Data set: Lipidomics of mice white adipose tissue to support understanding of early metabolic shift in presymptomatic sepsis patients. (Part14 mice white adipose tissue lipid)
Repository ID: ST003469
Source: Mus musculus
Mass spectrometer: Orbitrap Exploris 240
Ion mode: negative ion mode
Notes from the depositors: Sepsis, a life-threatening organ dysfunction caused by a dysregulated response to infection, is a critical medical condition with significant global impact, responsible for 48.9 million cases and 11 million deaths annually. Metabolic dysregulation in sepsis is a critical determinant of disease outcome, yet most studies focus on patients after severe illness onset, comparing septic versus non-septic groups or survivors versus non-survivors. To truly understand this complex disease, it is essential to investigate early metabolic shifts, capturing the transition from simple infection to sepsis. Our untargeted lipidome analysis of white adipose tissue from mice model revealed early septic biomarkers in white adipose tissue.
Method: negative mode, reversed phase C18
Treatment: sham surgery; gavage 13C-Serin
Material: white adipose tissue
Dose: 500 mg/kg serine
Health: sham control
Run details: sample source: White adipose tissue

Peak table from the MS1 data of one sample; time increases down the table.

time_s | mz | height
84 | 502.029 | 3.1e5
84 | 377.164 | 2.5e5
84 | 549.015 | 1.5e5
84 | 571.929 | 1.4e5
84 | 447.064 | 4.1e5
84 | 902.132 | 2.6e5
84 | 573.927 | 1.6e5
84 | 641.376 | 1.4e5
84 | 449.061 | 1.3e5
84 | 608.252 | 1.3e5
85 | 203.087 | 5.9e5
85 | 674.026 | 3.2e5
85 | 203.074 | 2.8e5
85 | 497.093 | 2.8e5
85 | 623.028 | 2.6e5
85 | 608.989 | 2.6e5
85 | 634.333 | 2.5e5
85 | 663.996 | 2.3e5
85 | 572.384 | 2.1e5
85 | 620.091 | 1.8e5
85 | 506.325 | 1.8e5
85 | 201.071 | 1.8e5
86 | 1012.127 | 9.9e5
86 | 645.992 | 9.3e5
86 | 594.014 | 8.1e5
86 | 656.020 | 7.7e5
86 | 993.202 | 5.7e5
86 | 604.042 | 5.7e5
86 | 621.091 | 4.8e5
86 | 224.027 | 4.4e5
86 | 240.058 | 4.1e5
86 | 583.985 | 3.7e5
86 | 627.067 | 3.7e5
86 | 463.095 | 3.6e5
86 | 623.954 | 3.6e5
86 | 619.016 | 3.3e5
86 | 241.057 | 3.1e5
86 | 621.957 | 3.0e5
86 | 225.025 | 2.8e5
86 | 549.091 | 2.8e5
86 | 645.074 | 2.7e5
86 | 750.182 | 2.4e5
86 | 696.304 | 2.3e5
86 | 974.155 | 2.2e5
86 | 975.156 | 2.2e5
86 | 649.988 | 2.2e5
86 | 698.067 | 2.0e5
86 | 688.039 | 1.9e5
86 | 487.112 | 1.8e5
86 | 624.028 | 1.8e5
86 | 593.097 | 1.7e5
86 | 650.045 | 1.4e5
86 | 689.040 | 1.4e5
86 | 629.988 | 1.3e5
86 | 640.017 | 2.2e5
86 | 625.952 | 1.8e5
86 | 752.181 | 1.7e5
86 | 612.999 | 1.6e5
87 | 599.321 | 1.5e5
89 | 485.338 | 7.0e5
89 | 408.093 | 2.5e5
89 | 677.981 | 9.4e5
89 | 506.289 | 3.0e5
91 | 581.957 | 9.8e5
91 | 462.080 | 9.3e5
91 | 563.033 | 8.7e5
91 | 591.986 | 8.3e5
91 | 524.335 | 4.0e5
91 | 225.008 | 3.8e5
91 | 447.064 | 3.8e5
91 | 417.207 | 2.7e5
91 | 466.074 | 2.6e5
91 | 436.132 | 2.0e5
91 | 430.096 | 1.6e5
91 | 424.108 | 1.6e5
91 | 571.929 | 2.3e5
91 | 489.278 | 2.1e5
95 | 655.061 | 2.7e5
95 | 673.987 | 2.0e5
95 | 502.137 | 1.9e5
95 | 554.346 | 1.4e5
99 | 219.175 | 3.4e5
99 | 590.106 | 1.3e5
100 | 618.158 | 3.0e5
100 | 232.764 | 2.3e5
100 | 628.187 | 2.0e5
100 | 257.819 | 1.6e5
101 | 683.057 | 2.2e5
101 | 255.822 | 1.6e5
101 | 691.953 | 1.3e5
101 | 215.868 | 4.0e5
102 | 462.299 | 2.3e5
103 | 219.845 | 7.4e5
103 | 417.188 | 2.1e5
104 | 221.842 | 4.8e5
104 | 533.041 | 1.8e5
107 | 596.009 | 2.9e5
107 | 205.840 | 4.3e5
107 | 217.866 | 2.7e5
107 | 598.007 | 1.9e5
107 | 566.106 | 1.7e5
107 | 303.939 | 1.4e5
108 | 207.837 | 4.4e5
108 | 506.050 | 3.2e5
108 | 341.049 | 3.1e5
108 | 541.980 | 2.8e5
108 | 516.079 | 2.7e5
108 | 485.963 | 2.5e5
108 | 552.009 | 1.9e5
108 | 440.027 | 1.6e5
108 | 234.761 | 1.6e5
108 | 473.937 | 1.4e5
108 | 440.118 | 1.4e5
109 | 445.078 | 5.1e5
109 | 523.056 | 1.4e5
109 | 531.952 | 1.3e5
109 | 471.941 | 1.3e5
109 | 581.994 | 3.2e5
109 | 563.069 | 3.0e5
109 | 607.077 | 2.2e5
109 | 626.002 | 2.2e5
109 | 231.917 | 1.4e5
110 | 209.834 | 1.7e5
112 | 410.108 | 7.5e5
112 | 446.085 | 3.6e5
112 | 283.264 | 1.8e5
113 | 655.977 | 2.3e5
113 | 637.053 | 1.8e5
113 | 261.892 | 1.6e5
113 | 666.005 | 1.4e5
115 | 636.349 | 1.9e5
115 | 698.319 | 1.7e5
115 | 438.059 | 4.7e5
115 | 239.949 | 1.9e5
115 | 450.081 | 1.4e5
115 | 442.052 | 1.3e5
116 | 229.920 | 2.0e5
117 | 441.301 | 2.5e5
118 | 596.009 | 5.4e5
118 | 606.038 | 2.7e5
118 | 587.978 | 2.0e5
118 | 585.981 | 2.0e5
118 | 637.052 | 1.8e5
119 | 577.085 | 5.1e5
119 | 738.015 | 2.5e5
119 | 705.009 | 1.6e5
120 | 697.974 | 9.0e5
120 | 1141.239 | 8.9e5
120 | 695.976 | 7.8e5
120 | 730.039 | 5.9e5
120 | 658.004 | 5.6e5
120 | 683.006 | 4.2e5
120 | 719.093 | 4.1e5
120 | 623.109 | 4.0e5
120 | 696.110 | 3.7e5
120 | 693.035 | 3.3e5
120 | 371.065 | 2.8e5
120 | 203.074 | 2.5e5
120 | 668.117 | 1.9e5
120 | 694.110 | 1.8e5
120 | 679.062 | 1.8e5
120 | 714.035 | 1.8e5
120 | 299.026 | 1.7e5
120 | 201.071 | 1.7e5
120 | 762.058 | 1.6e5
120 | 704.007 | 1.5e5
120 | 763.058 | 1.3e5
121 | 240.058 | 9.6e5
121 | 720.011 | 8.3e5
121 | 241.056 | 7.4e5
121 | 668.033 | 7.0e5
121 | 203.087 | 6.6e5
121 | 224.027 | 6.1e5
121 | 695.109 | 4.5e5
121 | 701.085 | 3.8e5
121 | 561.132 | 3.5e5
121 | 748.044 | 2.9e5
121 | 607.137 | 2.8e5
121 | 1123.193 | 2.8e5
121 | 667.116 | 2.6e5
121 | 608.138 | 2.6e5
121 | 697.047 | 2.1e5
121 | 689.016 | 1.3e5
121 | 297.047 | 5.1e5
121 | 225.025 | 5.1e5
121 | 562.132 | 2.7e5
121 | 610.267 | 1.9e5
121 | 1122.192 | 1.8e5
121 | 693.135 | 1.4e5
122 | 952.262 | 3.8e5
122 | 678.061 | 3.6e5
122 | 962.291 | 3.3e5
122 | 933.336 | 2.6e5
122 | 548.297 | 2.2e5
123 | 488.074 | 3.8e5
123 | 490.072 | 3.6e5
123 | 889.369 | 2.9e5
123 | 498.103 | 1.8e5
123 | 489.207 | 1.6e5
123 | 464.163 | 8.4e5
